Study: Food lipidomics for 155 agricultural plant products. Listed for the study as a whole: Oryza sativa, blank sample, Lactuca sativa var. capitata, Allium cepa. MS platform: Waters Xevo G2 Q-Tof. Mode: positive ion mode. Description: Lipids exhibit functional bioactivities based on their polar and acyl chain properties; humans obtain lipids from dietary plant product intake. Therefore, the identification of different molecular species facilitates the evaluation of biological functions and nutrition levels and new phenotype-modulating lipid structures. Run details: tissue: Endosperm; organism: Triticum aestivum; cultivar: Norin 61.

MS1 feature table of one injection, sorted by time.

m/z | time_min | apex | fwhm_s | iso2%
1083.756 | 7.51 | 6.2e2 | 4 | -
185.117 | 7.51 | 6.0e2 | 27 | -
427.382 | 7.52 | 1.8e3 | 9 | -
169.088 | 7.52 | 1.6e3 | 5 | -
698.660 | 7.52 | 1.3e3 | 7 | -
169.084 | 7.53 | 1.5e3 | 5 | -
156.113 | 7.53 | 7.3e2 | 9 | -
115.075 | 7.53 | 6.2e2 | 7 | -
981.284 | 7.53 | 1.4e3 | 6 | -
371.311 | 7.53 | 8.8e2 | 4 | -
868.714 | 7.53 | 8.3e2 | 4 | -
941.794 | 7.53 | 8.0e2 | 2 | -
207.159 | 7.54 | 7.2e2 | 2 | -
211.129 | 7.54 | 6.7e2 | 2 | -
752.689 | 7.54 | 6.0e2 | 4 | -
956.844 | 7.54 | 5.8e2 | 4 | -
1090.874 | 7.55 | 1.3e3 | 4 | 28
897.738 | 7.55 | 7.8e2 | 4 | -
255.159 | 7.55 | 6.7e2 | 6 | -
420.317 | 7.56 | 1.4e3 | 23 | -
920.818 | 7.56 | 9.1e2 | 4 | -
444.405 | 7.56 | 8.5e2 | 2 | -
267.158 | 7.56 | 7.7e2 | 10 | -
764.668 | 7.56 | 6.1e2 | 2 | -
427.377 | 7.56 | 1.7e3 | 7 | -
982.279 | 7.56 | 1.6e3 | 4 | -
129.102 | 7.56 | 1.4e3 | 10 | -
716.524 | 7.56 | 8.4e2 | 3 | -
155.072 | 7.56 | 8.0e2 | 2 | -
842.720 | 7.56 | 6.6e2 | 6 | -
151.098 | 7.57 | 1.0e3 | 12 | -
1088.877 | 7.57 | 9.6e2 | 3 | -
167.109 | 7.57 | 7.1e2 | 4 | -
907.755 | 7.57 | 6.5e2 | 3 | -
980.246 | 7.57 | 6.4e2 | 5 | -
188.957 | 7.57 | 1.4e3 | 9 | -
893.729 | 7.57 | 9.2e2 | 2 | -
752.671 | 7.57 | 7.5e2 | 5 | -
1109.903 | 7.57 | 6.2e2 | 4 | -
225.112 | 7.57 | 5.9e2 | 2 | -
227.125 | 7.58 | 1.4e3 | 11 | -
211.133 | 7.58 | 9.8e2 | 10 | -
698.668 | 7.58 | 7.6e2 | 3 | -
199.169 | 7.58 | 7.4e2 | 3 | -
1017.779 | 7.58 | 1.2e3 | 1 | -
868.728 | 7.58 | 8.7e2 | 2 | -
201.116 | 7.58 | 7.3e2 | 7 | -
690.670 | 7.58 | 6.5e2 | 5 | -
1091.862 | 7.58 | 5.8e2 | 2 | -
171.146 | 7.58 | 1.4e3 | 4 | -
183.102 | 7.58 | 1.2e3 | 5 | -
740.664 | 7.58 | 1.2e3 | 1 | -
205.085 | 7.58 | 7.8e2 | 4 | -
209.117 | 7.58 | 6.9e2 | 3 | -
167.106 | 7.59 | 8.9e2 | 1 | -
157.084 | 7.59 | 6.3e2 | 4 | -
227.129 | 7.59 | 1.7e3 | 38 | -
190.959 | 7.59 | 1.3e3 | 8 | -
169.091 | 7.59 | 1.1e3 | 2 | -
840.729 | 7.59 | 1.1e3 | 2 | -
399.352 | 7.59 | 7.3e2 | 2 | -
764.659 | 7.59 | 6.2e2 | 2 | -
260.151 | 7.59 | 6.2e2 | 8 | -
187.127 | 7.59 | 5.9e2 | 2 | -
193.145 | 7.60 | 8.1e2 | 4 | -
171.102 | 7.60 | 6.7e2 | 2 | -
255.194 | 7.60 | 6.1e2 | 3 | -
980.271 | 7.60 | 7.3e2 | 3 | -
778.758 | 7.60 | 7.1e2 | 4 | -
944.832 | 7.60 | 5.8e2 | 14 | -
941.808 | 7.61 | 1.2e3 | 5 | -
103.112 | 7.61 | 9.3e2 | 28 | -
293.179 | 7.61 | 8.5e2 | 2 | -
155.106 | 7.61 | 8.5e2 | 9 | -
400.349 | 7.61 | 7.7e2 | 4 | -
123.080 | 7.61 | 6.8e2 | 4 | -
718.535 | 7.61 | 5.9e2 | 9 | -
903.802 | 7.62 | 8.3e2 | 3 | -
898.787 | 7.62 | 7.3e2 | 4 | -
902.807 | 7.62 | 7.1e2 | 3 | -
229.198 | 7.62 | 6.6e2 | 3 | -
399.344 | 7.62 | 1.4e3 | 4 | -
905.771 | 7.62 | 9.5e2 | 4 | -
948.767 | 7.64 | 1.1e3 | 5 | -
915.659 | 7.64 | 9.8e2 | 4 | -
867.760 | 7.64 | 8.7e2 | 3 | -
716.530 | 7.64 | 6.7e2 | 4 | -
790.694 | 7.64 | 6.6e2 | 4 | -
433.326 | 7.64 | 5.9e2 | 3 | -
905.796 | 7.65 | 1.3e3 | 7 | -
111.089 | 7.66 | 7.7e2 | 5 | -
915.797 | 7.66 | 6.2e2 | 4 | -
920.301 | 7.67 | 1.5e3 | 4 | -
931.791 | 7.67 | 8.4e2 | 4 | -
778.701 | 7.67 | 7.1e2 | 5 | -
893.617 | 7.68 | 1.7e3 | 5 | -
962.784 | 7.68 | 1.6e3 | 6 | -
802.765 | 7.68 | 1.3e3 | 7 | -
946.795 | 7.68 | 1.1e3 | 4 | -
803.763 | 7.68 | 1.1e3 | 4 | -
1022.843 | 7.68 | 7.4e2 | 5 | -
1039.879 | 7.69 | 1.2e3 | 7 | -
902.825 | 7.69 | 8.5e2 | 8 | -
1043.814 | 7.70 | 1.0e3 | 7 | -
185.120 | 7.70 | 8.9e2 | 10 | -
778.685 | 7.70 | 7.8e2 | 8 | -
1008.798 | 7.70 | 7.5e2 | 7 | -
151.101 | 7.70 | 7.3e2 | 8 | -
936.808 | 7.70 | 6.8e2 | 6 | -
894.636 | 7.71 | 7.4e2 | 6 | -
911.708 | 7.71 | 6.8e2 | 6 | -
251.187 | 7.72 | 1.8e3 | 14 | -
932.812 | 7.72 | 1.6e3 | 6 | -
427.373 | 7.72 | 1.4e3 | 3 | -
171.150 | 7.73 | 1.4e3 | 6 | -
692.583 | 7.73 | 1.4e3 | 4 | -
740.679 | 7.73 | 8.3e2 | 8 | -
857.717 | 7.73 | 6.8e2 | 6 | -
931.790 | 7.74 | 1.5e3 | 2 | -
859.679 | 7.74 | 6.1e2 | 4 | -
444.403 | 7.75 | 6.8e2 | 13 | -
946.763 | 7.77 | 1.2e3 | 7 | -
449.334 | 7.77 | 6.9e2 | 7 | -
163.132 | 7.77 | 5.9e2 | 7 | -
958.833 | 7.77 | 1.1e3 | 6 | -
399.344 | 7.77 | 1.0e3 | 5 | -
922.772 | 7.77 | 7.6e2 | 8 | -
237.147 | 7.77 | 7.0e2 | 7 | -
1070.825 | 7.77 | 6.9e2 | 4 | -
183.105 | 7.79 | 1.1e3 | 7 | -
211.135 | 7.79 | 1.0e3 | 37 | -
751.684 | 7.79 | 9.7e2 | 7 | -
847.684 | 7.79 | 9.1e2 | 5 | -
1069.802 | 7.79 | 8.6e2 | 3 | -
371.318 | 7.79 | 8.4e2 | 24 | -
884.751 | 7.80 | 9.6e2 | 4 | -
958.806 | 7.80 | 9.6e2 | 5 | -
139.050 | 7.80 | 7.7e2 | 8 | -
167.110 | 7.80 | 6.0e2 | 6 | -
766.690 | 7.81 | 1.8e3 | 8 | -
844.743 | 7.81 | 1.6e3 | 6 | -
947.773 | 7.81 | 1.4e3 | 11 | -
957.820 | 7.81 | 1.1e3 | 7 | -
169.091 | 7.81 | 8.3e2 | 8 | -
217.109 | 7.81 | 6.8e2 | 6 | -
155.109 | 7.81 | 6.2e2 | 11 | -
227.129 | 7.82 | 1.4e3 | 11 | -
205.087 | 7.82 | 8.8e2 | 11 | -
288.184 | 7.82 | 6.3e2 | 7 | -
399.354 | 7.83 | 7.2e2 | 5 | -
444.398 | 7.83 | 7.1e2 | 7 | -
255.160 | 7.83 | 6.4e2 | 11 | -
947.745 | 7.83 | 6.2e2 | 6 | -
102.095 | 7.84 | 6.6e2 | 5 | -
111.092 | 7.84 | 6.0e2 | 8 | -
836.658 | 7.85 | 1.4e3 | 5 | -
767.675 | 7.85 | 8.3e2 | 9 | -
156.114 | 7.85 | 8.2e2 | 3 | -
716.517 | 7.85 | 6.8e2 | 33 | -
686.652 | 7.86 | 6.3e2 | 6 | -
169.087 | 7.87 | 1.2e3 | 11 | -
837.645 | 7.87 | 1.1e3 | 5 | -
171.100 | 7.87 | 7.3e2 | 4 | -
167.108 | 7.87 | 5.9e2 | 13 | -
830.713 | 7.87 | 5.9e2 | 4 | -
889.667 | 7.88 | 1.8e3 | 5 | -
754.692 | 7.88 | 1.1e3 | 5 | -
117.092 | 7.88 | 6.6e2 | 2 | -
209.115 | 7.89 | 8.1e2 | 26 | -
255.127 | 7.89 | 6.1e2 | 5 | -
793.718 | 7.90 | 1.1e3 | 7 | -
171.132 | 7.90 | 5.9e2 | 10 | -
939.806 | 7.93 | 8.4e2 | 7 | -
982.798 | 7.93 | 7.6e2 | 9 | -
985.628 | 7.95 | 1.7e3 | 5 | -
984.620 | 7.95 | 1.4e3 | 7 | -
968.781 | 7.95 | 1.2e3 | 10 | -
910.797 | 7.95 | 1.1e3 | 9 | -
1135.936 | 7.95 | 8.6e2 | 6 | -
1025.865 | 7.98 | 1.5e3 | 7 | -
978.808 | 7.98 | 1.0e3 | 9 | -
1056.290 | 7.98 | 7.8e2 | 6 | -
197.118 | 7.98 | 7.2e2 | 11 | -
957.671 | 7.98 | 5.9e2 | 9 | -
114.092 | 8.03 | 9.9e2 | 7 | -
880.707 | 8.03 | 8.4e2 | 6 | -
201.112 | 8.03 | 5.9e2 | 13 | -
193.146 | 8.06 | 9.3e2 | 27 | -
961.822 | 8.06 | 6.7e2 | 5 | -
706.647 | 8.08 | 1.7e3 | 5 | -
151.099 | 8.10 | 1.0e3 | 10 | -
169.085 | 8.10 | 9.4e2 | 13 | -
229.147 | 8.10 | 6.6e2 | 7 | -
948.790 | 8.10 | 6.3e2 | 6 | -
129.102 | 8.11 | 1.1e3 | 23 | -
239.130 | 8.11 | 6.2e2 | 3 | -
371.310 | 8.11 | 5.9e2 | 8 | -
944.815 | 8.15 | 1.4e3 | 13 | -
718.535 | 8.15 | 6.8e2 | 14 | -
794.712 | 8.17 | 1.6e3 | 15 | -
1000.848 | 8.17 | 1.1e3 | 9 | -
1001.864 | 8.17 | 8.3e2 | 11 | -
309.240 | 8.17 | 6.7e2 | 12 | -
794.725 | 8.22 | 1.3e3 | 21 | -
972.817 | 8.22 | 8.2e2 | 8 | -
955.817 | 8.22 | 6.8e2 | 13 | -
919.703 | 8.25 | 1.4e3 | 14 | -
985.837 | 8.25 | 6.5e2 | 8 | -
970.806 | 8.28 | 1.6e3 | 10 | -
951.798 | 8.28 | 8.2e2 | 12 | -
954.806 | 8.28 | 6.1e2 | 18 | -
255.162 | 8.31 | 8.4e2 | 9 | -
166.956 | 8.35 | 1.0e3 | 18 | -
399.340 | 8.35 | 8.9e2 | 12 | -
392.288 | 8.37 | 1.6e3 | 12 | -
171.149 | 8.37 | 1.2e3 | 19 | -
188.962 | 8.37 | 1.1e3 | 12 | -
183.102 | 8.37 | 8.5e2 | 12 | -
449.336 | 8.37 | 7.2e2 | 10 | -
246.172 | 8.37 | 7.1e2 | 15 | -
427.378 | 8.40 | 1.5e3 | 11 | -
228.196 | 8.40 | 1.4e3 | 10 | -
169.087 | 8.40 | 8.8e2 | 10 | -
269.174 | 8.40 | 6.4e2 | 23 | -
708.667 | 8.43 | 9.1e2 | 10 | -
835.747 | 8.43 | 7.2e2 | 12 | -
929.809 | 8.45 | 1.7e3 | 10 | -
873.497 | 8.48 | 1.5e3 | 9 | -
956.832 | 8.48 | 1.3e3 | 15 | -
1016.643 | 8.48 | 1.1e3 | 9 | -
237.167 | 8.48 | 9.1e2 | 9 | -
930.824 | 8.51 | 8.8e2 | 7 | -
983.842 | 8.54 | 9.2e2 | 12 | -
903.826 | 8.57 | 1.7e3 | 8 | -
188.956 | 8.57 | 1.0e3 | 31 | -
970.824 | 8.61 | 1.7e3 | 12 | -
986.822 | 8.61 | 1.1e3 | 11 | -
228.200 | 8.65 | 1.8e3 | 14 | -
987.848 | 8.65 | 7.1e2 | 19 | -
227.132 | 8.68 | 9.3e2 | 11 | -
953.837 | 8.71 | 6.6e2 | 11 | -
229.144 | 8.73 | 7.0e2 | 14 | -
371.314 | 8.73 | 6.3e2 | 28 | -
864.806 | 8.77 | 9.7e2 | 8 | -
992.648 | 8.77 | 9.0e2 | 10 | -
871.707 | 8.77 | 8.9e2 | 16 | -
937.812 | 8.77 | 6.4e2 | 9 | -
392.296 | 8.80 | 1.8e3 | 10 | -
881.726 | 8.80 | 1.5e3 | 14 | -
950.832 | 8.80 | 1.1e3 | 10 | -
863.808 | 8.83 | 8.1e2 | 18 | -
103.115 | 8.87 | 8.8e2 | 12 | -
985.867 | 8.87 | 5.8e2 | 10 | -
991.672 | 8.91 | 1.6e3 | 14 | -
957.833 | 8.91 | 1.3e3 | 12 | -
989.665 | 8.91 | 1.3e3 | 8 | -
601.522 | 8.91 | 1.2e3 | 10 | -
974.847 | 8.94 | 1.1e3 | 14 | -
907.762 | 9.00 | 1.3e3 | 12 | -
1000.845 | 9.00 | 8.7e2 | 8 | -
195.119 | 9.00 | 7.9e2 | 17 | -
1044.675 | 9.00 | 7.4e2 | 8 | -
998.850 | 9.04 | 1.0e3 | 8 | -
1056.914 | 9.04 | 9.9e2 | 6 | -
171.147 | 9.04 | 8.7e2 | 47 | -
227.124 | 9.07 | 8.1e2 | 32 | -
188.959 | 9.11 | 1.3e3 | 25 | -
207.156 | 9.11 | 6.6e2 | 16 | -
714.521 | 9.11 | 6.3e2 | 8 | -
921.828 | 9.14 | 1.8e3 | 6 | -
678.614 | 9.14 | 1.2e3 | 10 | -
857.755 | 9.14 | 1.2e3 | 10 | -
960.858 | 9.18 | 1.3e3 | 20 | -
955.828 | 9.18 | 8.3e2 | 16 | -
898.704 | 9.18 | 6.4e2 | 12 | -
392.290 | 9.21 | 1.5e3 | 26 | -
947.834 | 9.21 | 1.5e3 | 12 | -
103.111 | 9.21 | 9.9e2 | 26 | -
950.843 | 9.21 | 5.8e2 | 14 | -
1006.908 | 9.24 | 9.2e2 | 10 | -
883.740 | 9.24 | 8.6e2 | 16 | -
958.833 | 9.27 | 1.4e3 | 10 | -
1033.922 | 9.27 | 1.2e3 | 10 | -
183.101 | 9.31 | 7.9e2 | 23 | -
958.854 | 9.34 | 1.5e3 | 10 | -
929.992 | 9.34 | 8.2e2 | 7 | -
139.053 | 9.37 | 8.0e2 | 10 | -
1000.865 | 9.37 | 6.9e2 | 10 | -
929.721 | 9.39 | 1.4e3 | 8 | -
1044.918 | 9.39 | 1.0e3 | 10 | -
967.862 | 9.39 | 9.0e2 | 7 | -
966.833 | 9.40 | 1.2e3 | 7 | -
932.827 | 9.40 | 1.2e3 | 16 | -
420.321 | 9.40 | 1.1e3 | 28 | -
211.133 | 9.40 | 8.9e2 | 27 | -
718.520 | 9.40 | 7.2e2 | 6 | -
309.223 | 9.42 | 8.5e2 | 9 | -
951.786 | 9.42 | 6.7e2 | 10 | -
998.863 | 9.44 | 1.3e3 | 10 | -
999.891 | 9.44 | 1.1e3 | 14 | -
968.852 | 9.47 | 8.8e2 | 9 | -
1172.955 | 9.47 | 8.8e2 | 4 | -
983.876 | 9.47 | 7.3e2 | 21 | -
984.866 | 9.47 | 7.0e2 | 6 | -
420.309 | 9.48 | 1.3e3 | 17 | -
171.152 | 9.48 | 9.8e2 | 11 | -
1024.880 | 9.48 | 7.5e2 | 7 | -
114.093 | 9.48 | 7.0e2 | 6 | -
976.775 | 9.50 | 1.6e3 | 7 | -
1071.924 | 9.50 | 8.0e2 | 7 | -
898.792 | 9.50 | 7.7e2 | 10 | -
892.819 | 9.51 | 1.5e3 | 11 | -
399.346 | 9.51 | 1.2e3 | 22 | -
183.103 | 9.51 | 9.7e2 | 12 | -
694.636 | 9.54 | 1.6e3 | 7 | -
103.112 | 9.54 | 1.2e3 | 26 | -
193.143 | 9.54 | 1.1e3 | 22 | -
129.102 | 9.54 | 1.1e3 | 33 | -
896.772 | 9.54 | 9.5e2 | 14 | -
722.677 | 9.54 | 8.2e2 | 7 | -
872.779 | 9.54 | 7.6e2 | 10 | -
195.123 | 9.54 | 7.2e2 | 15 | -
721.663 | 9.56 | 8.5e2 | 8 | -
449.338 | 9.56 | 6.6e2 | 33 | -
164.957 | 9.56 | 6.0e2 | 10 | -
117.091 | 9.57 | 7.6e2 | 14 | -
255.158 | 9.61 | 5.9e2 | 5 | -
167.106 | 9.63 | 7.3e2 | 5 | -
899.781 | 9.63 | 6.1e2 | 12 | -
894.836 | 9.64 | 9.6e2 | 8 | -
309.223 | 9.64 | 6.8e2 | 4 | -
885.770 | 9.64 | 6.2e2 | 5 | -
899.742 | 9.65 | 1.6e3 | 7 | -
921.816 | 9.65 | 9.4e2 | 5 | -
477.362 | 9.65 | 6.8e2 | 9 | -
251.183 | 9.67 | 1.3e3 | 10 | -
908.835 | 9.67 | 1.0e3 | 13 | -
974.886 | 9.67 | 8.8e2 | 6 | -
927.779 | 9.67 | 8.1e2 | 7 | -
199.170 | 9.70 | 7.0e2 | 7 | -
874.773 | 9.70 | 6.8e2 | 15 | -
243.122 | 9.70 | 6.7e2 | 6 | -
736.679 | 9.72 | 1.4e3 | 9 | -
735.675 | 9.74 | 1.8e3 | 9 | -
952.764 | 9.74 | 1.6e3 | 9 | -
1046.938 | 9.74 | 7.3e2 | 11 | -
1148.993 | 9.77 | 1.3e3 | 9 | -
485.432 | 9.77 | 6.9e2 | 10 | -
953.779 | 9.77 | 6.2e2 | 7 | -
185.118 | 9.79 | 6.8e2 | 12 | -
1000.889 | 9.81 | 8.0e2 | 9 | -
990.969 | 9.81 | 7.3e2 | 7 | -
147.934 | 9.83 | 1.4e3 | 12 | -
668.635 | 9.83 | 8.5e2 | 7 | -
205.086 | 9.83 | 5.8e2 | 22 | -
866.817 | 9.85 | 6.4e2 | 8 | -
990.923 | 9.85 | 6.3e2 | 9 | -
1072.969 | 9.86 | 8.9e2 | 10 | -
215.127 | 9.86 | 7.3e2 | 12 | -
1001.908 | 9.86 | 7.2e2 | 11 | -
998.893 | 9.88 | 1.5e3 | 12 | -
977.777 | 9.88 | 1.0e3 | 8 | -
978.766 | 9.88 | 9.4e2 | 5 | -
211.132 | 9.88 | 8.9e2 | 12 | -
866.795 | 9.88 | 7.1e2 | 11 | -
892.818 | 9.89 | 1.4e3 | 4 | -
893.836 | 9.90 | 1.4e3 | 5 | -
897.763 | 9.90 | 8.2e2 | 3 | -
309.221 | 9.90 | 5.9e2 | 8 | -
420.316 | 9.93 | 1.4e3 | 22 | -
103.113 | 9.93 | 1.0e3 | 9 | -
171.102 | 9.93 | 8.8e2 | 3 | -
171.133 | 9.93 | 6.4e2 | 7 | -
102.091 | 9.94 | 5.8e2 | 17 | -
1003.807 | 9.96 | 1.3e3 | 6 | -
875.785 | 9.96 | 7.8e2 | 5 | -
237.170 | 9.96 | 6.8e2 | 7 | -
963.814 | 9.96 | 6.2e2 | 7 | -
978.807 | 9.97 | 1.3e3 | 7 | -
977.791 | 9.97 | 1.3e3 | 6 | -
384.365 | 9.99 | 1.3e3 | 5 | -
959.849 | 9.99 | 1.1e3 | 9 | -
999.896 | 9.99 | 8.7e2 | 11 | -
996.885 | 9.99 | 8.0e2 | 6 | -
237.173 | 9.99 | 7.6e2 | 6 | -
986.882 | 10.01 | 8.0e2 | 10 | -
193.145 | 10.02 | 1.0e3 | 20 | -
444.404 | 10.03 | 6.1e2 | 8 | -
167.106 | 10.03 | 6.0e2 | 5 | -
949.818 | 10.05 | 6.0e2 | 8 | -
850.784 | 10.05 | 9.4e2 | 4 | -
117.092 | 10.05 | 6.5e2 | 20 | -
920.853 | 10.06 | 1.1e3 | 2 | -
876.802 | 10.06 | 9.3e2 | 2 | -
371.318 | 10.06 | 7.4e2 | 8 | -
902.807 | 10.06 | 7.1e2 | 5 | -
227.128 | 10.06 | 1.2e3 | 10 | -
1155.956 | 10.06 | 6.3e2 | 4 | -
167.034 | 10.06 | 6.0e2 | 4 | -
950.828 | 10.07 | 8.0e2 | 4 | -
